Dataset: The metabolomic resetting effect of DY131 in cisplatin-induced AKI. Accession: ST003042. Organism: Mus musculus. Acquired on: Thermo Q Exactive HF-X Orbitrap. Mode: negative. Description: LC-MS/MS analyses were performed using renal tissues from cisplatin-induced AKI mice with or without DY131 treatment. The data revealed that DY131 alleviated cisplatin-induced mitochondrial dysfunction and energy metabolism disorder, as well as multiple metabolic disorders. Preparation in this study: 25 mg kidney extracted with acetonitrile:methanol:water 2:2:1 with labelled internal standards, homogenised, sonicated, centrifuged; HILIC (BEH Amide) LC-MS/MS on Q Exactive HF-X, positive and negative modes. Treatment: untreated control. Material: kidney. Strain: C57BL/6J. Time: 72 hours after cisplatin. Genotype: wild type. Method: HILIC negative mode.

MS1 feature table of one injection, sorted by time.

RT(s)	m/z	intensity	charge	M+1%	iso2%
400	355.067	7.6e4	-	-	-
400	404.105	2.8e4	-	-	-
400	186.037	2.7e4	-	-	-
400	71.013	2.3e4	-	-	-
400	113.034	1.8e5	-	-	-
400	339.096	1.6e5	-	-	-
400	94.029	7.9e4	-	-	-
400	277.999	2.1e4	-	-	-
401	196.053	9.2e4	-	-	-
401	261.037	1.6e4	-	-	-
402	287.125	1.5e5	-	-	-
402	380.062	1.2e5	-	-	-
402	207.014	1.1e5	-	-	-
402	235.953	2.8e4	-	-	-
402	156.000	2.7e4	-	-	-
402	191.055	2.0e4	-	-	-
402	250.144	1.7e4	-	-	-
403	369.098	1.5e5	-	-	-
403	148.990	1.4e5	-	-	-
404	188.103	1.7e5	-	-	-
404	200.032	5.4e4	-	-	-
405	168.980	1.6e5	-	-	-
405	182.021	8.8e4	-	-	-
405	202.071	8.1e4	-	-	-
405	179.037	7.8e4	-	-	-
405	102.026	7.5e4	-	-	-
405	158.081	4.1e4	-	-	-
406	428.108	2.3e5	-	-	-
406	152.995	1.9e5	-	-	-
406	383.113	1.7e5	-	-	-
406	256.095	1.4e5	-	-	-
406	197.021	1.3e5	-	-	-
406	253.009	9.4e4	-	-	-
406	176.034	5.9e4	-	-	-
406	187.097	4.5e4	-	-	-
407	302.100	2.4e5	-	-	-
407	114.935	1.6e5	-	-	-
407	116.070	1.5e5	-	-	-
407	210.053	1.4e5	-	-	-
407	228.064	1.1e5	-	-	-
407	398.119	6.8e4	-	-	-
407	297.243	2.8e4	-	-	-
408	324.084	2.5e5	-	-	-
408	73.028	2.4e5	-	-	-
408	96.008	4.2e4	-	-	-
410	144.065	1.7e5	-	-	-
410	202.035	9.9e4	-	-	-
410	170.045	6.7e4	-	-	-
410	127.014	5.9e4	-	-	-
410	175.024	1.1e5	-	-	-
410	143.034	1.0e5	-	-	-
410	225.061	7.4e4	-	-	-
410	163.024	7.2e4	-	-	-
410	167.996	6.7e4	-	-	-
410	273.109	6.3e4	-	-	-
410	404.089	3.6e4	-	-	-
411	102.055	2.5e5	-	-	-
411	367.104	2.2e5	-	-	-
411	159.029	1.3e5	-	-	-
411	177.039	9.4e4	-	-	-
411	157.122	8.2e4	-	-	-
411	327.181	6.6e4	-	-	-
411	173.081	4.5e4	-	-	-
412	78.958	2.3e5	-	-	-
412	142.050	8.5e4	-	-	-
412	230.066	7.8e4	-	-	-
412	166.050	4.9e4	-	-	-
412	166.983	4.1e4	-	-	-
413	296.051	8.1e4	-	-	-
414	451.086	1.5e5	-	-	-
414	335.079	1.5e5	-	-	-
414	140.011	1.2e5	-	-	-
414	459.599	3.8e4	-	-	-
414	380.058	2.3e4	-	-	-
415	211.996	1.7e5	-	-	-
415	199.001	1.3e5	-	-	-
415	288.120	8.1e4	-	-	-
415	346.125	3.7e4	-	-	-
416	324.094	1.7e5	-	-	-
417	227.114	1.0e5	-	-	-
418	228.048	9.8e4	-	-	-
418	114.055	8.1e4	-	-	-
418	359.045	6.8e4	-	-	-
418	231.061	6.6e4	-	-	-
418	207.014	6.0e4	-	-	-
418	375.018	4.0e4	-	-	-
419	96.968	2.1e5	-	-	-
419	337.063	1.8e5	-	-	-
419	353.036	8.0e4	-	-	-
419	244.013	6.5e4	-	-	-
419	488.162	5.2e4	-	-	-
420	391.570	2.3e5	-	-	-
420	130.086	1.8e5	-	-	-
420	806.132	1.6e5	-	-	-
420	310.093	4.2e4	-	-	-
420	305.136	3.8e4	-	-	-
420	158.081	3.8e4	-	-	-
420	282.252	3.2e4	-	-	-
421	258.109	5.5e4	-	-	-
422	483.044	8.3e4	-	-	-
422	242.079	2.9e4	-	-	-
423	250.057	2.0e5	-	-	-
423	341.146	6.4e4	-	-	-
423	459.599	4.2e4	-	-	-
424	177.039	2.6e5	-	-	-
424	174.991	4.4e4	-	-	-
424	417.571	4.4e4	-	-	-
424	247.093	2.6e4	-	-	-
424	127.896	2.2e4	-	-	-
424	316.116	2.2e4	-	-	-
424	169.086	1.6e4	-	-	-
425	112.998	8.5e4	-	-	-
425	229.011	5.6e4	-	-	-
425	300.120	3.8e4	-	-	-
425	209.045	1.3e4	-	-	-
426	287.049	1.7e5	-	-	-
426	236.987	1.5e5	-	-	-
426	314.965	6.5e4	-	-	-
426	267.096	3.4e4	-	-	-
426	235.991	3.1e4	-	-	-
426	150.055	2.6e4	-	-	-
426	185.081	2.5e4	-	-	-
426	279.035	2.2e4	-	-	-
426	71.013	2.1e4	-	-	-
427	114.018	1.2e5	-	-	-
427	163.023	1.1e5	-	-	-
427	145.013	3.9e4	-	-	-
427	327.001	3.6e4	-	-	-
427	156.000	3.4e4	-	-	-
427	309.031	3.2e4	-	-	-
427	118.040	3.2e4	-	-	-
427	321.130	2.9e4	-	-	-
427	331.013	2.2e4	-	-	-
427	172.097	2.2e4	-	-	-
427	188.055	1.9e4	-	-	-
427	269.212	1.5e4	-	-	-
429	203.030	1.8e5	-	-	-
429	226.048	1.1e5	-	-	-
429	196.985	9.7e4	-	-	-
429	300.085	9.2e4	-	-	-
429	359.193	7.7e4	-	-	-
429	253.217	2.2e4	-	-	-
430	187.108	1.0e5	-	-	-
430	231.098	5.8e4	-	-	-
430	455.098	4.5e4	-	-	-
430	214.996	3.0e4	-	-	-
430	297.243	2.7e4	-	-	-
430	284.125	2.0e4	-	-	-
431	116.070	1.4e5	-	-	-
431	229.046	8.4e4	-	-	-
431	616.070	4.0e4	-	-	-
431	396.114	1.9e4	-	-	-
431	182.043	1.6e4	-	-	-
432	351.056	1.6e5	-	-	-
433	299.136	8.7e4	-	-	-
433	490.014	4.6e4	-	-	-
433	100.003	3.1e4	-	-	-
433	204.098	2.6e4	-	-	-
433	333.059	2.1e4	-	-	-
433	153.029	1.9e4	-	-	-
433	164.034	1.8e4	-	-	-
434	226.995	1.3e5	-	-	-
434	189.051	1.1e5	-	-	-
434	259.129	4.0e4	-	-	-
434	242.006	3.6e4	-	-	-
434	168.077	2.2e4	-	-	-
434	343.124	1.6e4	-	-	-
434	248.973	1.4e4	-	-	-
435	159.065	2.7e4	-	-	-
435	93.033	1.8e4	-	-	-
436	418.041	9.6e4	2	41	-
436	543.064	6.0e4	-	-	-
436	172.957	5.2e4	-	-	-
436	327.181	3.3e4	-	-	-
436	218.006	2.3e4	-	-	-
436	837.092	1.9e4	-	-	-
436	271.141	1.6e4	-	-	-
436	170.045	1.2e4	-	-	-
437	542.080	1.2e5	-	-	-
437	243.027	6.6e4	-	-	-
437	166.983	3.6e4	-	-	-
437	169.061	1.5e4	-	-	-
437	154.061	1.6e5	-	-	-
437	233.077	6.1e4	-	-	-
438	112.936	2.3e5	-	-	-
438	257.007	1.9e5	-	-	-
438	247.093	5.7e4	-	-	-
438	256.022	3.7e4	-	-	-
438	196.994	2.3e4	-	-	-
439	258.038	4.8e4	-	-	-
439	231.941	3.5e4	-	-	-
439	329.011	2.9e4	-	-	-
439	261.109	2.5e4	-	-	-
439	140.034	2.4e4	-	-	-
440	307.115	2.3e5	-	-	-
440	225.099	1.8e5	-	-	-
440	116.034	1.3e5	-	-	-
440	304.115	1.1e5	-	-	-
440	274.104	4.7e4	-	-	-
440	286.104	2.8e4	-	-	-
